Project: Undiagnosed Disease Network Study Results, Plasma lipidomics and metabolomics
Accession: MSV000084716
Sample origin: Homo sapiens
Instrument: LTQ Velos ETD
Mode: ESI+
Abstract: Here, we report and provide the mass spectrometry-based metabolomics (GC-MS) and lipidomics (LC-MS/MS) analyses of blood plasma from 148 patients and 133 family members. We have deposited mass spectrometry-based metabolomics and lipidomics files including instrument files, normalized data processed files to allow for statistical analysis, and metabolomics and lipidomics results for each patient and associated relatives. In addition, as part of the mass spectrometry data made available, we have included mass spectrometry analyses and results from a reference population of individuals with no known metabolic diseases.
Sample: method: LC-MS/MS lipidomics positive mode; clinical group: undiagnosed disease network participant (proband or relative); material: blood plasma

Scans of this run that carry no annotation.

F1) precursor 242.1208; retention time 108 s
224.212 (100)
200.046 (23)
184.102 (21)
225.238 (8)
196.202 (8)
223.007 (6)
208.023 (5)
206.036 (4)
214.179 (4)
189.137 (3)
127.084 (3)
201.028 (3)
197.089 (3)
97.924 (3)
115.113 (3)
209.152 (2)
114.113 (2)

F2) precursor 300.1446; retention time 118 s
283.211 (100)
282.234 (62)
264.101 (12)
255.281 (8)
236.965 (7)
258.956 (7)
291.183 (7)
256.184 (7)
113.102 (6)
240.249 (6)
178.203 (6)
241.212 (5)
269.340 (4)
181.005 (4)
197.205 (3)
102.084 (3)
264.721 (3)
215.232 (3)
156.851 (2)
143.020 (2)
123.994 (2)
200.063 (2)
106.071 (2)

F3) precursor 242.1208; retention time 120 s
223.993 (100)
225.264 (56)
200.154 (38)
182.049 (29)
168.106 (17)
200.994 (11)
156.203 (9)
124.117 (6)
198.205 (6)
214.215 (5)
185.156 (4)
174.134 (4)
196.202 (3)
113.018 (3)
114.086 (3)
164.113 (3)

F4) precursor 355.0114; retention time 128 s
336.979 (100)
309.059 (95)
295.027 (42)
292.996 (34)
281.299 (18)
310.731 (16)
247.086 (11)
239.234 (9)
263.284 (7)
256.939 (6)
299.168 (5)
296.077 (5)
297.183 (4)
265.147 (4)
251.043 (3)
135.088 (3)
319.393 (3)
291.263 (3)
229.137 (3)
245.289 (2)
191.138 (2)
266.993 (2)
313.202 (2)
211.108 (2)

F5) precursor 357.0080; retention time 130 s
311.115 (100)
339.207 (70)
297.126 (37)
265.226 (34)
283.135 (22)
295.059 (21)
247.218 (20)
340.034 (19)
313.111 (18)
310.207 (13)
136.841 (10)
299.268 (8)
284.263 (8)
296.262 (7)
312.121 (7)
294.108 (5)
315.239 (5)
257.043 (4)
321.296 (4)
185.224 (4)
263.103 (4)
209.067 (4)
298.102 (4)
253.093 (4)
348.712 (4)
325.369 (4)
126.847 (4)
314.090 (3)

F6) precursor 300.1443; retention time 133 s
282.187 (100)
283.138 (99)
240.260 (34)
255.289 (30)
181.021 (17)
143.017 (15)
177.052 (13)
254.286 (10)
259.030 (10)
168.183 (9)
164.053 (9)
218.248 (9)
154.133 (8)
212.022 (7)
256.281 (6)
241.061 (6)
281.037 (6)
199.100 (6)
253.250 (6)
258.121 (6)
106.119 (6)
226.257 (5)
261.953 (5)
227.077 (5)
179.847 (5)
93.047 (4)
237.116 (4)
150.101 (4)

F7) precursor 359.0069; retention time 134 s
341.184 (100)
342.192 (21)
298.233 (16)
313.122 (14)
299.053 (14)
314.132 (12)
247.175 (11)
301.009 (9)
249.200 (9)
300.052 (9)
297.104 (8)
256.014 (8)
283.177 (7)
327.124 (7)
324.181 (7)
147.155 (6)
312.187 (5)
173.065 (5)
288.082 (5)
259.154 (5)
170.010 (5)
261.132 (5)
189.111 (5)
286.918 (5)
178.165 (4)
177.120 (4)
331.165 (4)
257.081 (4)

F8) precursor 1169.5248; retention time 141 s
584.166 (100)
583.183 (64)
585.153 (57)
296.991 (3)
298.028 (2)

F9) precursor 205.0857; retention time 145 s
188.071 (100)
146.060 (32)
160.061 (14)
145.049 (8)
104.070 (4)
159.093 (4)
197.969 (3)
150.114 (3)
193.997 (2)

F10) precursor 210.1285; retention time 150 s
192.096 (100)
193.102 (45)
191.090 (27)
150.085 (16)
151.092 (7)
149.079 (5)
164.123 (3)
163.117 (3)
148.106 (2)

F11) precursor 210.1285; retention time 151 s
192.061 (100)
193.054 (54)
191.061 (28)

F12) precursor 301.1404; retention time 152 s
301.143 (100)
240.233 (21)
255.113 (21)
283.108 (4)
241.097 (2)
272.149 (1)

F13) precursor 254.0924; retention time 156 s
149.096 (100)
237.034 (88)
236.048 (69)
218.991 (58)
171.991 (28)
195.114 (26)
222.194 (17)
210.137 (12)
226.175 (9)
156.966 (9)
150.048 (7)
166.150 (7)
196.199 (7)
235.137 (7)
128.923 (6)
194.025 (4)
204.135 (4)
154.085 (4)
155.098 (3)
191.108 (3)
142.031 (3)
237.827 (3)
167.074 (3)
137.081 (3)
180.153 (2)
178.154 (2)
205.082 (2)
209.062 (2)

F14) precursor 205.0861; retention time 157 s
188.071 (100)
205.087 (65)
164.920 (31)
146.060 (15)
173.076 (13)
187.086 (5)
178.960 (5)
147.002 (5)
159.117 (4)
149.825 (3)
144.105 (3)
187.073 (3)

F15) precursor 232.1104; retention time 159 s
214.041 (100)
215.155 (92)
96.103 (22)
186.990 (12)
197.229 (8)
204.170 (4)
186.165 (4)
97.066 (4)
174.128 (3)
215.793 (2)
142.090 (2)

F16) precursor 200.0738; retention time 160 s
182.090 (100)
183.139 (18)
139.925 (17)
147.088 (15)
141.056 (10)
95.052 (10)
99.103 (9)
86.117 (9)
154.856 (9)
176.131 (8)
105.017 (7)
185.847 (7)
127.082 (6)
159.083 (6)
160.104 (2)

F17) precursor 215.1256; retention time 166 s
197.141 (100)
123.052 (49)
141.056 (37)
159.012 (22)
185.215 (20)
121.078 (20)
179.172 (19)
133.101 (18)
187.177 (14)
97.124 (10)
111.046 (10)
153.904 (9)
173.023 (8)
129.022 (7)
98.943 (7)
156.020 (5)
171.113 (5)
195.984 (4)
100.056 (4)

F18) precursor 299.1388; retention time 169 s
281.260 (100)
271.106 (59)
217.084 (23)
239.106 (21)
210.986 (21)
263.265 (20)
253.144 (19)
267.251 (16)
255.142 (16)
282.344 (12)
199.116 (12)
257.221 (10)
254.103 (9)
137.055 (9)
201.024 (8)
240.203 (8)
221.143 (7)
167.017 (7)
209.130 (6)
243.193 (6)
235.133 (5)
159.206 (5)
280.290 (5)
189.136 (5)
285.340 (4)
238.273 (4)
207.045 (3)
161.164 (3)

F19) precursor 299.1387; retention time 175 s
281.242 (100)
271.230 (34)
239.080 (34)
257.317 (23)
263.110 (21)
253.213 (20)
282.185 (19)
258.132 (19)
199.122 (14)
154.942 (11)
211.193 (10)
264.081 (8)
139.125 (8)
243.006 (7)
125.114 (7)
179.057 (5)
173.861 (5)
238.162 (5)
284.190 (5)
217.204 (5)
235.932 (5)
160.998 (4)
186.083 (4)
113.050 (4)
276.264 (4)
105.091 (4)
227.173 (3)
254.080 (3)

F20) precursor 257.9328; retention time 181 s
198.094 (100)
216.131 (48)
158.959 (26)
159.989 (19)
240.133 (17)
241.077 (14)
239.157 (8)
197.124 (8)
183.070 (6)
164.950 (6)
155.034 (6)
173.152 (5)
99.013 (5)
217.025 (5)
167.121 (4)
234.825 (4)
229.114 (4)
225.998 (4)
151.010 (3)
213.134 (3)
177.033 (3)
186.828 (3)
96.977 (2)
129.064 (2)
85.021 (2)
157.161 (2)

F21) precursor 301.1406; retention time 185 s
301.144 (100)
240.233 (19)
245.078 (1)

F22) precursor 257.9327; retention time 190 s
240.092 (100)
241.068 (57)
234.764 (29)
217.002 (24)
198.054 (24)
185.973 (23)
168.968 (19)
154.972 (18)
228.888 (18)
216.230 (15)
85.050 (12)
230.135 (12)
239.250 (11)
212.117 (11)
168.113 (11)
243.178 (9)
202.145 (9)
185.202 (8)
230.874 (7)
188.094 (7)
213.256 (6)
197.026 (6)
187.231 (6)
214.147 (6)
99.104 (6)
143.006 (5)
149.065 (5)
165.862 (5)

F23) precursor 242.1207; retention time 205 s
224.164 (100)
182.072 (65)
225.251 (55)
199.198 (28)
200.118 (26)
196.212 (17)
123.109 (14)
214.158 (13)
232.868 (12)
201.116 (12)
186.114 (9)
193.102 (8)
81.957 (8)
154.089 (7)
197.250 (7)
151.200 (6)
150.132 (5)
189.117 (5)
183.148 (5)
185.200 (5)
166.076 (5)
206.249 (4)
225.971 (3)
181.139 (3)
207.242 (3)
59.026 (2)
184.092 (2)
137.868 (2)

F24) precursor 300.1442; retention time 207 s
283.185 (100)
86.079 (23)
282.338 (21)
167.902 (10)
265.123 (8)
244.155 (6)
254.188 (4)
212.256 (4)
169.125 (4)
240.093 (4)
223.198 (4)
256.096 (4)
255.166 (4)
239.252 (4)
112.089 (3)
242.251 (3)
142.028 (3)
211.081 (2)
257.005 (2)
222.167 (2)
200.151 (2)
272.281 (2)

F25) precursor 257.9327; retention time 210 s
240.244 (100)
241.194 (88)
85.060 (37)
217.065 (37)
239.300 (28)
230.113 (23)
212.020 (18)
99.030 (17)
145.119 (15)
187.221 (14)
155.125 (13)
195.217 (13)
237.170 (13)
171.139 (12)
201.227 (11)
229.128 (8)
235.251 (8)
145.924 (6)
223.264 (6)
157.015 (6)
172.886 (6)
159.092 (5)
117.012 (5)
135.034 (5)
175.185 (5)
58.050 (5)
176.095 (5)
138.995 (5)

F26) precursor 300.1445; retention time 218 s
283.117 (100)
282.100 (43)
255.321 (15)
258.020 (11)
240.154 (10)
139.074 (7)
210.015 (5)
200.179 (5)
242.251 (5)
272.271 (4)
160.982 (4)
259.208 (4)
211.177 (4)
99.083 (3)
122.999 (3)
213.201 (3)
175.185 (3)
150.875 (3)
199.005 (3)
217.113 (3)
120.085 (2)
243.239 (2)
86.121 (2)
206.037 (2)

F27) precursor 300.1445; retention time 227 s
283.177 (100)
282.287 (74)
168.043 (11)
265.122 (11)
240.833 (10)
212.016 (9)
264.281 (8)
114.020 (8)
155.161 (8)
272.126 (7)
254.277 (7)
255.195 (7)
244.109 (6)
159.175 (6)
229.059 (5)
144.071 (5)
237.185 (4)
215.030 (4)
136.083 (4)
186.215 (3)
167.048 (3)
258.111 (3)
245.065 (3)
210.820 (2)
142.088 (2)
210.089 (2)
281.210 (2)
195.204 (2)

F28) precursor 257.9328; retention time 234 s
241.102 (100)
240.245 (60)
239.225 (41)
198.066 (27)
183.237 (26)
213.067 (18)
177.951 (18)
197.143 (16)
225.245 (14)
216.893 (14)
103.076 (13)
229.891 (13)
216.182 (13)
187.190 (12)
223.821 (12)
159.159 (10)
214.864 (8)
201.026 (8)
142.189 (8)
196.161 (7)
220.153 (6)
222.222 (6)
122.857 (6)
186.169 (6)
138.976 (5)
174.926 (5)
149.188 (5)
98.053 (4)

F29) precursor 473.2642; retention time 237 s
455.335 (100)
437.359 (59)
377.258 (13)
419.332 (11)
413.263 (10)
454.508 (10)
363.261 (8)
365.340 (7)
427.336 (6)
417.245 (5)
353.113 (5)
359.339 (5)
341.307 (5)
311.310 (5)
371.224 (5)
339.368 (4)
456.300 (4)
329.231 (4)
379.315 (4)
357.253 (4)
245.233 (4)
436.537 (4)
429.389 (3)
391.415 (3)
361.388 (3)
205.162 (3)
309.095 (3)
409.381 (2)

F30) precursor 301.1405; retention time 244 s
301.143 (100)
240.233 (30)

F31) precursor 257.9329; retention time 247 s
216.853 (100)
240.123 (92)
241.172 (79)
197.072 (46)
226.108 (35)
239.071 (34)
173.011 (19)
222.186 (19)
182.035 (18)
117.121 (17)
159.106 (15)
230.150 (13)
156.136 (10)
157.006 (9)
215.109 (9)
171.097 (9)
183.208 (9)
99.103 (8)
122.151 (6)
179.134 (6)
147.152 (6)
111.047 (6)
112.096 (5)
133.173 (4)
213.078 (4)
183.873 (4)
145.819 (4)
187.150 (4)

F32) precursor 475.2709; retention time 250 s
457.300 (100)
439.288 (37)
376.871 (25)
456.371 (25)
419.327 (19)
466.219 (12)
438.292 (11)
303.062 (9)
458.486 (7)
416.215 (7)
361.139 (6)
417.153 (6)
355.124 (6)
307.236 (6)
373.319 (6)
415.300 (6)
357.138 (5)
255.202 (5)
365.356 (5)
345.224 (5)
379.258 (5)
327.347 (4)
359.177 (4)
393.392 (4)
194.941 (4)
391.148 (3)
309.229 (3)
253.102 (3)

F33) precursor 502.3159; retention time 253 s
485.335 (100)
484.482 (61)
415.223 (58)
466.156 (51)
493.805 (37)
483.444 (30)
448.951 (20)
447.061 (18)
439.400 (16)
444.306 (15)
459.302 (14)
442.524 (12)
404.991 (11)
470.370 (10)
357.224 (10)
263.091 (9)
340.233 (9)
360.203 (9)
381.356 (9)
387.128 (9)
443.324 (8)
456.267 (8)
362.223 (7)
441.236 (6)
430.726 (6)
385.293 (6)
353.348 (6)
494.656 (6)

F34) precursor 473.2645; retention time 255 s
455.351 (100)
371.162 (89)
437.341 (86)
357.148 (64)
306.852 (30)
427.358 (27)
419.330 (25)
231.212 (25)
95.085 (25)
243.138 (24)
218.947 (23)
413.342 (23)
394.222 (21)
209.099 (20)
227.106 (20)
452.479 (20)
347.052 (20)
122.941 (20)
359.999 (19)
125.970 (18)

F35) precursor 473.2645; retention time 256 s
455.262 (100)
437.357 (47)
427.343 (11)
413.308 (11)
419.341 (11)
357.089 (9)
377.199 (8)
454.348 (8)
210.980 (7)
371.155 (7)
363.238 (6)
415.190 (6)
417.060 (5)
375.005 (5)
347.313 (5)
307.003 (5)
379.170 (5)
456.250 (4)
425.857 (4)
353.174 (4)
389.257 (4)
413.953 (4)
311.175 (4)
429.266 (4)
399.269 (4)
327.252 (4)
359.378 (3)
365.246 (3)

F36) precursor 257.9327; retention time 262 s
241.146 (100)
239.292 (68)
217.035 (45)
187.107 (31)
242.007 (25)
99.018 (21)
215.138 (19)
223.282 (19)
123.109 (18)
116.057 (16)
111.058 (16)
188.053 (15)
201.193 (15)
180.195 (14)
197.155 (14)
215.757 (12)
100.128 (12)
186.180 (11)
200.002 (10)
136.096 (8)
147.103 (8)
160.105 (7)
85.064 (7)
184.888 (7)
237.224 (6)
212.177 (6)
230.108 (5)
115.076 (5)

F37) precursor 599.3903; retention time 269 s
298.202 (100)
499.289 (99)
216.107 (85)
184.133 (59)
467.321 (46)
302.201 (36)
385.273 (34)
459.221 (13)
416.228 (8)
158.992 (7)
581.280 (6)
202.071 (5)
166.100 (4)
424.291 (4)
501.396 (3)
367.261 (3)
543.312 (3)
242.247 (2)
327.315 (2)

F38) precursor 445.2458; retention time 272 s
427.182 (100)
429.075 (34)
409.192 (34)
436.725 (12)
399.294 (9)
385.252 (9)
391.260 (8)
401.341 (6)
333.159 (5)
428.094 (5)
315.128 (5)
387.110 (4)
403.113 (4)
417.302 (4)
311.231 (3)
331.193 (3)
329.167 (3)
237.133 (3)
346.912 (3)
383.180 (3)
297.224 (3)
340.972 (2)
299.257 (2)
343.206 (2)
381.254 (2)
330.238 (2)

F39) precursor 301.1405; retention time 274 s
301.143 (100)
240.233 (22)
245.078 (1)
106.065 (1)

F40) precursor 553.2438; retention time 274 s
495.192 (100)
433.230 (35)
439.129 (30)
142.948 (28)
493.071 (23)
371.164 (19)
461.804 (13)
369.184 (13)
97.935 (12)
145.974 (12)
267.150 (11)
150.034 (11)
391.935 (11)
102.899 (10)
277.863 (10)
544.412 (10)

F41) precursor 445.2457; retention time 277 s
427.318 (100)
429.108 (45)
409.280 (41)
385.156 (18)
391.275 (14)
399.413 (9)
428.407 (7)
327.295 (6)
325.145 (6)
436.847 (6)
333.105 (5)
287.339 (5)
284.821 (5)
383.046 (5)
371.293 (4)
251.214 (4)
401.349 (4)
319.301 (4)
343.294 (4)
414.134 (4)
387.309 (4)
347.281 (4)
293.250 (4)
373.179 (3)
382.172 (3)
357.194 (3)
313.266 (3)
329.329 (3)

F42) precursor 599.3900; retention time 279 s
298.157 (100)
184.074 (41)
499.216 (32)
385.245 (25)
216.050 (16)
581.151 (10)
302.148 (9)
467.363 (9)
582.326 (5)
501.276 (5)
166.135 (4)
539.074 (4)
184.880 (3)
543.163 (3)
500.512 (3)
590.879 (3)
563.329 (2)

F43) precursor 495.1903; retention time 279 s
195.042 (100)
439.128 (82)
495.190 (39)
369.183 (38)
313.120 (23)
181.026 (14)
165.031 (10)
245.094 (10)
439.202 (9)
283.110 (8)
189.032 (5)
383.065 (5)
179.047 (5)
383.140 (4)
127.016 (4)
329.115 (3)
209.058 (3)
227.047 (3)

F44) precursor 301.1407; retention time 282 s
301.143 (100)
240.233 (21)
245.077 (1)

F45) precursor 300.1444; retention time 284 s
282.107 (100)
283.151 (71)
208.163 (15)
250.195 (13)
236.097 (10)
224.888 (9)
245.086 (9)
200.176 (8)
188.147 (7)
270.033 (6)
242.215 (6)
110.013 (5)
154.035 (5)
240.111 (5)
215.211 (5)
139.937 (5)
212.070 (4)
101.013 (4)
175.090 (4)
195.246 (4)
241.192 (4)
223.177 (3)
127.089 (3)
257.267 (3)
198.226 (3)
172.118 (3)
243.225 (3)
183.127 (3)

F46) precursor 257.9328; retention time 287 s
241.177 (100)
240.147 (86)
197.986 (33)
217.001 (28)
239.113 (21)
215.916 (21)
173.108 (19)
195.984 (18)
201.259 (16)
237.198 (14)
223.251 (13)
215.203 (12)
149.090 (12)
159.076 (11)
153.132 (10)
124.056 (10)
111.892 (10)
102.056 (9)
158.072 (9)
117.059 (9)
187.164 (9)
230.190 (8)
88.104 (8)
83.038 (8)
164.018 (8)
179.085 (8)
166.076 (8)
213.067 (6)

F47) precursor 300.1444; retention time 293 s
283.235 (100)
282.248 (59)
167.954 (22)
226.261 (11)
106.059 (9)
250.223 (9)
199.108 (9)
240.213 (9)
198.236 (8)
211.786 (8)
216.009 (8)
137.099 (7)
89.993 (6)
95.094 (6)
230.178 (6)
256.082 (6)
159.000 (6)
264.160 (5)
144.971 (5)
193.237 (5)
201.089 (5)
86.090 (4)
123.018 (4)
255.091 (4)
124.083 (4)
180.927 (3)
76.110 (3)
231.052 (3)

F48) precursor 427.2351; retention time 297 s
409.324 (100)
269.186 (75)
391.333 (35)
410.328 (31)
287.196 (18)
129.057 (12)
328.939 (11)
309.345 (10)
367.161 (10)
295.241 (9)
381.394 (8)
373.348 (8)
343.270 (7)
185.223 (7)
315.251 (7)
399.431 (5)
253.261 (5)
313.257 (5)
110.998 (4)
385.152 (4)
363.343 (4)
117.129 (4)
237.292 (4)
382.379 (3)
311.203 (3)
141.112 (3)
370.219 (3)
203.137 (3)

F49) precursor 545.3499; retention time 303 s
485.119 (100)
527.341 (57)
450.151 (21)
509.275 (20)
489.055 (19)
491.518 (18)
528.482 (18)
447.386 (17)
526.517 (16)
357.107 (15)
186.114 (13)
387.317 (11)
449.322 (11)
429.083 (10)
499.390 (9)
503.220 (9)
501.415 (9)
396.906 (9)
431.700 (9)
510.277 (8)
374.930 (8)
285.265 (7)
393.037 (7)
283.135 (6)
211.094 (6)
457.241 (5)
173.050 (5)
246.012 (5)

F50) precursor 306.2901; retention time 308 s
288.334 (100)
289.257 (74)
207.190 (26)
208.257 (15)
125.069 (15)
193.178 (14)
220.153 (14)
225.204 (14)
247.276 (14)
206.184 (12)
268.720 (12)
147.113 (12)
236.198 (11)
115.058 (11)
271.226 (11)
278.189 (11)
95.128 (10)
221.136 (10)
204.256 (9)
218.257 (7)
246.294 (7)
138.115 (7)
275.935 (7)
262.151 (4)
165.112 (4)
269.971 (4)
248.283 (4)
168.200 (4)

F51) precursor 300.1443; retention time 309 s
283.285 (100)
282.228 (87)
214.781 (27)
212.202 (26)
255.236 (25)
275.047 (21)
264.279 (20)
176.122 (16)
168.160 (16)
241.234 (12)
259.239 (10)
244.182 (9)
102.098 (8)
225.956 (7)
224.182 (7)
243.204 (6)
202.118 (6)
174.191 (5)
284.151 (5)
257.044 (4)
191.213 (4)
171.186 (4)
239.262 (3)
244.832 (3)
186.241 (3)
